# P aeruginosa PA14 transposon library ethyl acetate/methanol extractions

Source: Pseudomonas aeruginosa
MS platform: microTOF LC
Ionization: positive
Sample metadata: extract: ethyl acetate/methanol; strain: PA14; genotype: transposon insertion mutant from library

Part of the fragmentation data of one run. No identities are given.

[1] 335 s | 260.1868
133.068 24
146.061 53
159.070 32
162.053 31
172.079 26
174.226 15
175.066 100
176.085 44
186.091 21
214.125 18
258.145 25

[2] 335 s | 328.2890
105.073 15
146.054 13
159.067 21
160.071 13
172.084 30
175.077 12
184.079 41
186.096 15
189.050 18
190.038 13
192.024 14
202.099 12
245.073 11
326.250 100

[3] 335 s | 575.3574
104.991 6
149.022 3
215.109 12
233.115 9
234.121 3
244.176 4
273.198 4
379.177 100
380.185 8
396.354 3
407.207 7
420.218 4
429.177 4
559.307 3

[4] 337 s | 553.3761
169.051 8
187.065 15
211.135 62
212.131 9
237.151 4
239.169 13
357.189 81
358.191 10
383.211 5
385.221 10
407.279 100
408.282 20
409.291 19
410.300 6

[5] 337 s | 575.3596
176.073 12
214.088 6
233.118 24
379.173 100
380.183 19
393.188 7
397.205 6
405.198 12
407.204 23
438.190 9
474.124 12
495.285 6
573.491 9

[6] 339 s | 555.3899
85.035 8
169.053 11
211.136 74
237.152 21
239.165 25
270.181 18
357.193 100
383.204 13
385.229 15
407.281 37
408.284 11
409.295 92
410.299 25
553.343 43

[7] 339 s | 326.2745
128.990 10
158.062 9
159.069 29
160.072 13
168.086 19
172.082 27
173.078 16
184.079 100
185.015 10
185.086 74
186.091 20
198.100 13
199.102 16
227.134 9

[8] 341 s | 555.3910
169.051 15
211.134 66
212.140 11
239.160 16
357.194 91
358.199 13
385.225 27
386.229 8
407.279 7
409.295 100
410.296 18
413.238 7
538.460 7
553.339 8

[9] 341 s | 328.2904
148.032 20
159.000 21
159.069 87
172.079 77
173.092 28
184.079 58
185.075 20
198.086 27
214.218 19
242.148 23
250.138 19
312.191 21
326.254 100
326.370 20

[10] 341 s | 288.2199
147.064 18
159.068 24
162.053 14
175.064 79
176.073 40
186.059 96
187.066 34
188.074 33
189.093 16
190.077 13
200.076 29
202.086 17
228.094 13
286.180 100

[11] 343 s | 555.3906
187.061 12
211.136 37
212.136 7
239.166 37
270.190 6
313.108 6
357.192 60
358.203 10
385.223 19
409.294 100
410.292 12
534.386 6
535.332 6
553.331 5

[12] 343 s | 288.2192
119.074 10
147.072 14
158.061 10
159.069 11
161.048 12
162.059 12
174.058 10
175.068 68
176.066 12
186.059 79
188.075 36
189.086 18
200.073 12
286.185 100

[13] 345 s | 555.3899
169.052 12
187.058 14
211.137 43
239.167 14
260.167 8
286.184 9
357.192 68
358.205 15
385.222 23
386.225 7
407.280 9
409.297 100
410.300 13
537.338 7

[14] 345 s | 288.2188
146.064 21
159.077 26
162.054 12
172.077 15
174.055 18
175.072 33
176.070 13
184.079 21
186.061 46
188.082 27
202.084 17
228.136 12
284.911 13
286.186 100

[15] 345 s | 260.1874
103.064 20
129.062 24
130.071 26
143.065 19
147.073 26
159.073 18
168.081 21
175.065 100
186.065 24
188.062 19
189.077 24
199.106 19
203.134 26
204.143 23

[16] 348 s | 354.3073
159.076 47
172.079 100
184.088 26
185.090 51
186.097 17
198.096 59
199.102 28
200.101 33
227.133 25
254.167 19
285.201 22
301.965 26
336.260 19
352.266 56

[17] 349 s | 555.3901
169.051 9
187.060 10
211.134 50
212.137 4
239.166 20
240.165 6
357.192 73
358.196 10
359.197 4
385.221 27
386.227 7
409.294 100
410.299 19
411.297 3

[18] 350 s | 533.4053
83.089 7
85.035 7
107.087 14
111.123 12
135.121 23
153.132 100
154.136 14
163.153 81
164.155 6
171.141 44
181.162 67
182.164 23
199.171 35
200.175 10

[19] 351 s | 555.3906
169.049 17
187.061 13
211.136 82
212.136 14
239.167 23
268.182 5
270.190 8
357.192 85
358.199 14
385.225 23
386.220 7
409.296 100
410.300 30
411.297 8

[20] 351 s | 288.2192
130.070 7
146.062 13
147.072 17
159.073 8
172.083 11
175.069 100
176.074 16
186.058 86
187.063 10
188.071 21
198.100 7
200.056 8
213.119 10
286.187 50

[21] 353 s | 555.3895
123.030 15
172.079 53
173.084 13
187.058 21
211.138 51
212.138 18
239.182 23
240.169 29
270.199 20
357.190 100
385.223 13
409.296 93
410.295 27
539.325 14

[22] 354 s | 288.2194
147.073 27
155.071 18
159.069 30
172.082 14
175.070 100
176.071 22
186.058 68
187.065 27
188.079 22
189.084 18
199.075 15
200.066 18
202.095 15
286.186 66

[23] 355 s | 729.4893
129.062 26
184.157 14
239.162 46
315.112 100
316.122 31
333.126 33
381.460 20
385.229 13
437.324 99
438.329 33
531.281 54
583.377 31
584.380 17
586.787 17

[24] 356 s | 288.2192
146.067 13
158.062 14
159.077 19
175.065 68
176.078 13
184.071 11
186.059 96
187.061 15
188.076 15
189.073 19
198.087 11
200.074 14
284.169 11
286.183 100

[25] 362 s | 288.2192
146.061 11
147.072 15
157.053 11
159.073 24
172.081 12
175.064 53
186.061 52
188.074 32
197.083 9
198.096 19
200.101 8
203.097 11
236.135 11
286.186 100

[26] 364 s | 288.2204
146.062 25
147.076 23
159.073 26
172.082 24
175.066 81
185.075 21
186.061 57
187.064 23
188.077 19
189.103 18
202.108 15
214.098 20
249.141 17
286.187 100

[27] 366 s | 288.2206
146.066 10
147.073 11
154.080 12
159.065 11
161.049 15
173.092 14
175.069 59
176.074 25
186.055 42
188.075 40
189.086 12
201.086 15
268.176 13
286.184 100

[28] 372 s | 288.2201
104.115 12
147.068 23
149.090 12
159.066 12
160.069 11
172.080 16
175.067 33
176.069 10
182.054 13
186.062 59
187.905 12
188.073 22
189.081 17
286.187 100

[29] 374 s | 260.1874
130.034 29
147.072 35
148.079 40
159.072 65
172.078 45
175.070 100
186.069 21

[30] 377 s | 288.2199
133.075 31
147.877 23
159.096 22
172.073 56
175.066 65
177.089 29
184.079 20
185.081 21
186.060 92
187.061 34
198.095 20
201.076 27
214.087 27
286.187 100

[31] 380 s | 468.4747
102.099 7
109.104 7
162.144 7
173.093 7
184.176 9
260.169 8
269.180 6
303.164 6
311.304 100
312.307 11
328.329 19
368.358 82
369.362 11
445.119 6

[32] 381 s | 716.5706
69.078 12
95.085 11
123.123 19
135.128 9
219.220 9
237.226 18
257.943 13
266.260 9
280.263 14
302.211 9
339.286 14
575.514 100
576.514 45
577.527 40

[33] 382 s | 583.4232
239.162 61
240.170 25
267.196 32
270.193 24
286.176 53
288.204 23
302.216 22
325.243 18
358.181 22
385.229 74
386.227 24
413.259 25
437.326 100
438.329 21

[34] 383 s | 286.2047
146.062 8
147.077 12
162.062 8
172.080 8
174.059 8
175.069 100
176.083 14
185.085 16
186.062 20
188.073 15
200.121 10
201.091 12
202.090 31
203.116 8

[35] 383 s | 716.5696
83.089 8
95.091 20
97.103 8
114.099 8
135.121 10
164.155 7
247.248 8
265.252 21
283.140 8
302.232 8
339.289 17
575.506 100
576.509 29
577.530 38

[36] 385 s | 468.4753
81.079 5
84.091 6
85.070 6
102.100 10
146.062 6
166.169 7
201.185 6
311.300 84
312.311 13
328.337 10
329.320 6
368.357 100
369.357 22
370.356 18

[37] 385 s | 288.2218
117.059 19
133.058 18
147.073 26
172.076 32
175.067 79
176.065 30
183.076 19
186.060 100
187.063 26
188.077 76
200.111 24
201.086 17
273.210 26
286.186 87

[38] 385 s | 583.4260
93.075 6
239.172 6
270.186 10
271.201 6
286.182 5
296.195 6
300.947 5
301.220 11
302.217 22
314.227 6
327.232 100
328.238 24
385.242 7
565.401 5

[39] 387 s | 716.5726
113.093 6
135.125 6
137.135 8
237.223 12
265.257 15
280.267 11
308.303 8
311.262 16
340.293 5
480.306 6
575.504 100
576.512 46
577.527 33
578.513 12

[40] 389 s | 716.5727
97.102 15
139.113 11
149.136 19
162.029 14
237.224 35
265.263 17
280.271 24
281.264 13
312.376 14
339.285 18
575.505 100
576.502 59
577.524 53
578.527 24

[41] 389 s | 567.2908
226.964 4
261.134 6
264.047 5
265.253 6
266.066 5
284.292 4
287.185 4
292.187 4
294.062 100
295.072 10
310.250 4
327.240 5
368.348 6
420.702 8

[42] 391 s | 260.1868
130.070 15
145.046 13
147.072 36
159.073 25
160.071 17
162.057 13
175.065 100
176.065 39
186.061 42
187.074 26
188.062 27
258.156 61

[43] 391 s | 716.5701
95.090 8
99.084 10
109.106 8
121.100 9
247.249 10
265.248 14
280.269 21
308.298 10
322.304 7
529.827 8
575.501 100
576.509 31
577.521 39
578.518 14

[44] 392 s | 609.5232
160.071 7
169.048 5
184.139 11
271.147 6
286.192 6
311.295 7
313.108 6
327.231 100
328.236 30
329.241 5
356.075 6
363.098 7
575.935 7
588.361 6

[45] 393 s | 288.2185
130.070 8
145.054 9
146.064 16
158.068 8
159.075 17
174.065 12
175.071 48
176.072 14
186.059 46
187.062 8
188.073 26
190.077 7
198.086 17
286.186 100

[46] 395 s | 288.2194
146.064 23
147.077 17
159.070 100
174.058 17
175.066 96
176.079 25
186.061 95
187.063 34
188.075 46
189.085 16
198.095 20
199.101 15
258.196 20
286.187 91

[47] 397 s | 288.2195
146.059 41
148.071 16
160.068 19
174.066 18
175.066 64
184.079 21
186.060 67
187.101 18
188.066 17
200.072 22
202.081 25
203.097 16
212.106 16
286.183 100

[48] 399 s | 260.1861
104.057 9
159.077 19
160.072 11
162.070 7
172.088 7
174.054 16
175.068 100
176.101 11
186.059 43
188.075 7
200.111 11
225.772 9
228.144 9
258.147 16

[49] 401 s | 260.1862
109.103 9
146.068 23
147.070 8
159.070 34
160.064 14
175.067 100
176.069 9
186.065 11
187.066 8
188.076 20
189.077 11
214.079 10
215.088 9

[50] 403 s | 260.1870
133.061 13
145.054 9
146.064 30
159.071 26
160.071 9
172.087 14
173.084 11
175.068 100
179.029 11
186.064 11
187.088 12
188.077 23
202.079 11
258.156 10

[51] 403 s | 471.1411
116.056 26
172.119 100
173.133 13
174.133 11
182.044 9
182.113 10
203.097 10
266.029 7
286.042 16
293.136 9
299.797 12
368.352 8
370.288 8
408.322 8

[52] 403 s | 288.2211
133.053 11
146.066 19
147.074 11
159.073 20
174.058 21
175.065 46
176.077 11
184.079 10
186.059 44
187.061 14
188.068 23
202.090 10
203.091 10
286.187 100

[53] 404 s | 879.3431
172.120 17
201.954 8
226.950 10
236.243 8
270.026 10
288.202 8
308.155 7
322.243 8
471.109 100
472.116 12
473.102 59
474.097 10
501.333 8
706.829 8

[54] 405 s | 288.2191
146.064 13
147.072 13
148.067 11
159.073 29
175.070 97
176.077 12
186.061 72
188.074 31
200.056 11
202.094 22
207.224 14
214.125 11
270.210 11
286.186 100

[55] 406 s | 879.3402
116.057 4
128.149 2
172.120 29
173.123 2
268.032 2
270.030 1
286.041 6
288.035 1
471.108 100
472.111 19
473.106 43
474.110 7
475.092 4

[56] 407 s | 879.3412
116.058 8
172.120 28
173.122 2
268.025 2
270.030 1
286.043 5
288.039 2
471.111 100
472.114 30
473.108 40
474.114 8
475.111 2

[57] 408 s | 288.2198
146.064 14
147.069 9
159.076 14
160.080 10
162.062 22
175.068 61
184.080 17
185.084 8
186.061 61
187.063 12
188.075 22
189.086 10
214.130 16
286.189 100

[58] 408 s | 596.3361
175.086 52
274.180 38
298.209 64
302.187 34
312.186 100
330.200 54
397.385 51
437.232 38
497.281 71
498.278 56
593.465 34

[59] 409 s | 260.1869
128.051 10
130.076 10
146.065 16
147.073 23
159.072 14
162.065 16
175.070 100
186.074 14
187.067 9
187.800 9
188.072 44
198.097 9
199.103 9
200.075 11

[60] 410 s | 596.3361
147.112 51
253.863 60
300.948 93
341.237 56
361.135 47
396.388 74
397.385 100
410.348 79
473.100 60
497.257 60
498.271 56
499.353 47
558.391 58
583.829 58

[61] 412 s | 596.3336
84.074 80
89.067 62
226.960 100
471.338 44
497.277 64
498.269 96

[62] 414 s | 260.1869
131.075 11
146.061 10
156.080 11
158.065 18
159.075 28
161.056 13
162.056 13
167.081 10
172.088 18
174.057 10
175.066 100
176.073 35
186.096 19
258.165 11

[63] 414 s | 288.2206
146.061 21
147.070 22
159.073 32
172.078 11
175.068 91
186.060 81
187.060 24
188.073 59
189.073 20
198.099 11
199.110 12
200.081 12
202.097 25
286.186 100

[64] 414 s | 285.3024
95.090 9
133.053 12
141.059 12
146.065 16
171.076 11
175.069 83
184.087 14
185.093 10
186.058 100
187.066 11
188.073 24
198.100 12
201.072 11
212.124 12

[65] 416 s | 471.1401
95.084 7
116.056 35
117.065 5
128.151 6
172.119 100
265.997 7
286.053 5
287.044 5
301.687 5
303.294 5
386.178 6
427.300 8
468.403 6
469.305 5

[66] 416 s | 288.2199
146.060 16
159.072 38
160.075 12
172.078 13
174.062 21
175.065 88
176.070 17
183.052 8
186.060 96
187.062 17
188.071 21
200.073 21
215.086 9
286.183 100

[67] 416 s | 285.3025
146.064 12
147.039 9
147.095 9
157.085 10
158.069 9
175.069 62
184.083 17
186.059 100
187.060 29
188.075 20
189.082 9
202.094 10
212.109 10
214.087 10

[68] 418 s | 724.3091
359.043 7
361.045 4
399.088 10
415.118 7
433.111 5
627.167 5
667.201 20
668.211 7
669.208 6
683.233 100
684.231 30
685.231 50
686.235 14
722.367 4

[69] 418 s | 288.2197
146.060 16
147.071 18
159.070 12
160.079 23
172.082 12
174.053 16
175.066 93
186.057 100
187.063 10
188.076 20
198.094 15
200.071 15
202.090 19
286.185 100

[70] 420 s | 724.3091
241.198 4
333.033 5
359.045 4
415.106 4
433.120 4
667.200 13
668.194 6
669.195 5
670.197 4
683.232 100
684.235 27
685.227 40
686.227 9
721.348 4

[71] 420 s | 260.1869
144.049 25
146.063 87
147.074 76
159.075 48
162.054 58
175.069 100
176.073 18
177.080 25
185.083 26
186.067 27
187.056 38
188.067 44
224.059 19
242.157 22

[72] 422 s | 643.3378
139.082 94
151.079 91
158.967 100
172.078 83
255.238 77
283.270 69
284.156 80
292.163 97
296.121 100
299.222 77
366.176 71
375.159 94
456.890 94
539.360 74

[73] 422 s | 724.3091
399.080 4
403.109 4
415.113 5
417.101 3
433.111 5
667.205 11
668.207 3
669.199 7
683.230 100
684.233 26
685.230 42
685.441 4
686.229 13
721.352 3

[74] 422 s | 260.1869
146.066 31
147.071 42
154.071 14
159.073 31
160.042 18
163.060 14
173.083 16
175.065 100
176.064 18
186.068 40
187.078 21
188.070 60
199.085 18
228.141 23

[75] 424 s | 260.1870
146.066 36
147.070 37
158.057 11
159.069 38
160.070 9
162.052 14
172.083 16
175.064 100
176.070 15
188.078 27
189.080 14
202.080 9
210.863 13
215.133 9

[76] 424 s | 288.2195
146.065 15
158.085 9
159.070 18
174.063 11
175.064 30
186.059 36
187.059 26
188.071 37
189.080 14
198.097 9
199.101 10
200.076 16
202.088 9
286.183 100

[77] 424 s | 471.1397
116.057 23
117.051 7
136.114 6
172.118 100
173.122 15
195.109 6
262.897 8
270.192 6
286.036 19
311.271 6
337.194 7
349.060 8
429.307 14
469.367 10

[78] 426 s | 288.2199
130.070 11
146.073 13
159.079 19
162.058 10
174.055 7
175.066 55
176.066 16
177.055 8
184.079 17
186.059 66
187.069 9
188.073 26
200.071 9
286.186 100

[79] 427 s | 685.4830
202.135 61
226.956 100
227.950 70
454.211 45
487.371 61
497.272 45
643.279 98
644.257 36
683.636 68

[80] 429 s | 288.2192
91.062 19
119.074 15
146.064 29
159.072 42
174.057 28
175.067 77
183.068 23
186.056 83
188.071 24
189.083 26
198.096 14
224.116 14
269.177 14
286.184 100

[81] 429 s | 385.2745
102.016 17
118.980 3
119.980 4
160.997 64
162.001 10
162.994 9
231.097 6
273.124 100
274.125 17
275.121 5
324.328 4
382.318 2

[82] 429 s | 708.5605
376.322 12
384.140 10
437.962 10
439.209 35
440.216 14
495.268 100
496.271 24
551.334 77
552.337 24
607.391 67
608.387 15
609.403 16
663.452 19
664.441 10

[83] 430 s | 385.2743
102.016 14
118.977 8
160.997 61
162.990 3
214.134 3
231.093 2
273.123 100
274.129 16
275.118 8
276.134 1
292.938 2
340.198 1
382.280 1

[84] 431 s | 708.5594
376.321 11
383.133 22
439.211 60
440.213 17
441.195 13
495.266 100
496.267 24
497.251 12
551.330 58
552.337 20
607.392 84
608.400 38
663.447 58
666.297 11

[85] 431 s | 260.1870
146.061 33
159.071 39
175.064 100
176.073 22
186.056 31
187.066 34
188.074 42
189.087 33
215.096 19

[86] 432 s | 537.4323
167.074 93
256.142 76
286.181 79
478.966 100
502.846 100
535.845 83

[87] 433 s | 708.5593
383.145 20
439.199 57
467.912 11
495.270 100
496.270 31
497.260 12
551.326 66
552.335 10
553.362 11
607.398 91
608.398 21
663.473 15
664.465 12
669.609 9

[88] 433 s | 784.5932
118.130 7
122.101 100
123.104 29
124.103 8
158.968 5
226.953 12
329.249 8
363.025 8
405.852 8
440.193 5
447.903 5
452.312 9
551.340 10
607.400 9

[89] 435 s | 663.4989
307.118 8
327.088 18
383.144 20
384.147 11
439.208 31
440.216 8
495.266 100
496.274 16
498.273 4
551.334 54
552.338 15
607.400 32
608.401 12
610.192 5

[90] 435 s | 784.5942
122.100 100
123.105 12
124.092 19
362.929 5
432.445 10
495.271 5
607.419 7

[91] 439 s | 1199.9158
537.397 100
538.401 29
539.397 6
540.399 2
685.433 15
686.439 5
687.446 2
